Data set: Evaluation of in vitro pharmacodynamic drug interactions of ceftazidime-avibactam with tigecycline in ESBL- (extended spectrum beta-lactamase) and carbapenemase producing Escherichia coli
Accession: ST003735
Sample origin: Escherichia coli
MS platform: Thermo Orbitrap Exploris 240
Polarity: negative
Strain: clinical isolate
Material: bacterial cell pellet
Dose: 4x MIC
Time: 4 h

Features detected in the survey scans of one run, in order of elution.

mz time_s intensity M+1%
222.975 538 2.5e5 -
727.019 538 2.3e5 -
867.021 538 1.9e5 -
529.038 538 1.9e5 -
170.044 538 8.3e5 -
584.066 538 7.6e5 -
469.051 538 6.0e5 -
305.038 538 4.9e5 -
492.991 538 3.3e5 -
580.059 538 2.9e5 -
809.023 538 2.2e5 -
174.051 539 2.3e6 -
420.061 539 1.2e6 -
416.054 539 5.9e5 -
256.054 539 4.9e5 -
498.056 539 4.7e5 -
574.994 539 3.6e5 -
748.072 539 3.5e5 -
76.257 539 3.4e5 -
662.062 539 2.9e5 -
267.233 539 2.9e5 -
112.986 539 2.0e5 -
338.057 540 9.7e5 -
334.050 540 4.5e5 -
252.047 540 2.0e5 -
502.063 540 1.2e6 -
666.069 540 5.0e5 -
172.958 540 3.4e5 -
463.013 540 2.5e5 -
92.048 541 1.6e6 -
731.012 541 2.7e5 -
472.004 541 2.2e5 -
141.062 541 1.7e5 -
141.029 541 1.7e5 -
307.998 541 1.4e5 -
196.995 541 3.6e5 -
768.523 541 1.6e5 -
485.004 542 8.1e5 -
850.023 542 2.8e5 -
410.988 542 1.3e5 -
129.006 542 1.1e5 -
611.041 542 1.0e5 -
141.040 543 1.2e6 -
88.041 543 6.3e5 -
143.992 543 1.0e6 -
405.087 543 3.9e5 -
390.001 543 3.4e5 -
487.090 543 2.5e5 -
656.997 543 2.2e5 -
381.010 543 1.9e5 -
76.256 543 1.7e5 -
241.081 544 1.6e6 10
323.084 544 4.9e5 -
304.953 544 1.7e5 -
387.134 544 1.7e5 -
651.096 544 1.4e5 -
225.995 544 1.3e5 -
143.024 544 1.1e5 -
61.018 545 2.3e6 -
141.021 545 1.5e6 -
141.041 545 8.5e5 -
244.055 545 2.5e5 -
738.999 545 1.6e5 -
568.009 545 1.1e5 -
552.991 545 9.8e4 -
159.078 545 1.4e6 10
427.019 545 2.8e5 -
627.018 545 1.2e5 -
687.006 545 1.0e5 -
238.994 545 9.0e4 -
650.013 545 8.0e4 -
61.988 546 1.5e6 -
223.027 546 1.7e5 -
263.013 546 1.4e5 -
304.131 546 8.7e4 -
320.997 546 4.5e5 -
821.003 546 1.2e5 -
141.030 547 1.1e5 -
470.988 547 1.0e5 -
533.084 548 8.1e4 -
140.993 549 2.8e5 -
354.059 549 1.2e5 -
266.115 549 1.1e5 -
207.042 550 1.6e6 -
450.077 550 9.8e5 14
267.118 550 9.6e5 -
518.065 550 1.4e5 -
297.244 550 1.1e5 -
206.039 550 1.1e5 -
141.063 550 8.7e4 -
368.074 550 1.2e6 7
286.071 550 9.3e5 -
532.080 550 6.7e5 -
614.083 550 4.0e5 -
76.032 550 3.2e5 -
203.064 550 3.1e5 -
696.086 550 2.5e5 22
436.062 550 1.6e5 -
778.089 550 1.4e5 -
190.052 551 2.6e5 -
